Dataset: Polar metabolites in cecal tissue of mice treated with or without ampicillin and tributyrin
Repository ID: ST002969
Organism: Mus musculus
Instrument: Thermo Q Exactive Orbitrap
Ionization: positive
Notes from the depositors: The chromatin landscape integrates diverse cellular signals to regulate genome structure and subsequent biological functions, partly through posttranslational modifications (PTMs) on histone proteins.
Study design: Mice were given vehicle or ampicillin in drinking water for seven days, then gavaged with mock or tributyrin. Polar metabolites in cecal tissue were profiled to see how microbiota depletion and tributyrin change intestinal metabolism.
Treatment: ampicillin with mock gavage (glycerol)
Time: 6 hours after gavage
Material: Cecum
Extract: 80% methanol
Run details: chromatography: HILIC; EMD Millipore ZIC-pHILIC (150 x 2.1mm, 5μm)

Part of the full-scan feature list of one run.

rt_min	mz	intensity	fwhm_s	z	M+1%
2.58	203.139	1.3e5	13	-	-
2.58	140.118	1.0e5	11	-	-
2.58	99.055	8.3e4	31	-	-
2.58	358.207	7.4e4	11	-	-
2.58	142.123	6.3e4	29	-	-
2.58	182.058	5.7e4	9	-	-
2.58	252.144	5.1e4	16	-	-
2.58	325.248	4.6e4	11	-	-
2.58	165.031	4.6e4	7	-	-
2.58	193.107	4.4e4	23	-	-
2.58	318.300	4.3e4	9	-	-
2.58	267.195	4.3e4	22	-	-
2.58	863.562	2.5e5	13	1	83
2.58	662.438	2.4e5	18	-	-
2.58	817.649	2.4e5	11	-	-
2.58	842.583	1.2e5	7	-	-
2.61	360.061	1.2e5	13	-	-
2.61	210.134	1.1e5	11	-	-
2.61	408.223	7.5e4	13	-	-
2.61	166.086	6.7e4	18	-	-
2.61	187.096	5.7e4	22	-	-
2.61	300.163	5.5e4	11	-	-
2.61	171.059	5.1e4	7	-	-
2.61	330.211	5.0e4	11	-	-
2.61	126.091	5.0e4	16	-	-
2.61	112.087	4.4e4	34	-	-
2.61	230.175	4.4e4	11	-	-
2.61	840.573	5.5e5	22	-	-
2.61	576.506	5.5e5	20	-	-
2.61	742.634	3.7e5	18	-	-
2.61	762.528	3.2e5	13	1	47
2.61	677.457	2.4e5	13	-	-
2.61	606.553	1.9e5	13	-	-
2.61	870.693	1.9e5	18	-	-
2.61	649.427	1.5e5	9	-	-
2.61	482.404	1.5e5	9	-	-
2.64	274.274	3.5e5	16	1	18
2.64	260.132	2.8e5	16	1	19
2.64	369.384	2.5e5	16	1	24
2.64	314.181	1.4e5	11	-	-
2.64	276.196	1.3e5	25	1	21
2.64	253.165	1.2e5	13	-	-
2.64	116.016	1.1e5	9	-	-
2.64	190.144	1.0e5	13	-	-
2.64	174.058	9.8e4	9	-	-
2.64	264.139	9.6e4	14	-	-
2.64	176.074	7.7e4	9	-	-
2.64	128.107	7.4e4	16	-	-
2.64	257.222	7.0e4	11	-	-
2.64	146.980	7.0e4	25	-	-
2.64	331.230	6.8e4	11	-	-
2.64	371.228	6.7e4	13	-	-
2.64	150.112	6.6e4	29	-	-
2.64	146.081	5.6e4	25	-	-
2.64	129.102	5.5e4	7	-	-
2.64	329.215	4.8e4	11	-	-
2.64	95.060	4.7e4	32	-	-
2.64	562.344	2.0e5	11	-	-
2.64	845.681	1.9e5	14	-	-
2.64	660.423	1.4e5	7	-	-
2.67	136.062	4.1e5	36	1	7
2.67	253.155	2.8e5	23	-	-
2.67	327.201	2.8e5	13	1	12
2.67	144.982	1.6e5	29	-	-
2.67	207.059	8.8e4	9	-	-
2.67	200.128	7.8e4	18	-	-
2.67	234.134	7.4e4	11	-	-
2.67	143.107	6.7e4	29	-	-
2.67	385.379	6.5e4	18	-	-
2.67	202.086	6.1e4	9	-	-
2.67	269.211	6.1e4	13	-	-
2.67	160.097	5.7e4	9	-	-
2.67	292.175	4.7e4	27	-	-
2.67	622.408	4.5e5	16	1	36
2.67	478.389	2.1e5	11	-	-
2.67	819.608	1.6e5	9	-	-
2.67	620.392	1.6e5	9	-	-
2.67	577.372	1.2e5	9	-	-
2.67	470.295	1.2e5	7	-	-
2.67	593.275	1.0e5	11	-	-
2.70	290.269	4.0e5	14	1	21
2.70	212.164	3.6e5	9	1	15
2.70	219.113	2.4e5	11	1	16
2.70	158.118	2.3e5	16	-	-
2.70	258.279	2.3e5	13	1	18
2.70	270.155	1.7e5	9	-	-
2.70	89.060	1.4e5	23	-	-
2.70	149.023	1.1e5	9	-	-
2.70	223.096	9.0e4	7	-	-
2.70	179.128	8.5e4	9	-	-
2.70	243.159	7.5e4	13	-	-
2.70	217.089	7.0e4	7	-	-
2.70	189.123	6.0e4	13	-	-
2.70	286.186	6.0e4	9	-	-
2.70	85.065	5.3e4	32	-	-
2.70	379.269	4.3e4	7	-	-
2.70	785.650	5.2e5	36	-	-
2.70	775.545	1.9e5	13	-	-
2.73	185.128	5.4e5	16	1	10
2.73	186.113	4.3e5	9	-	-
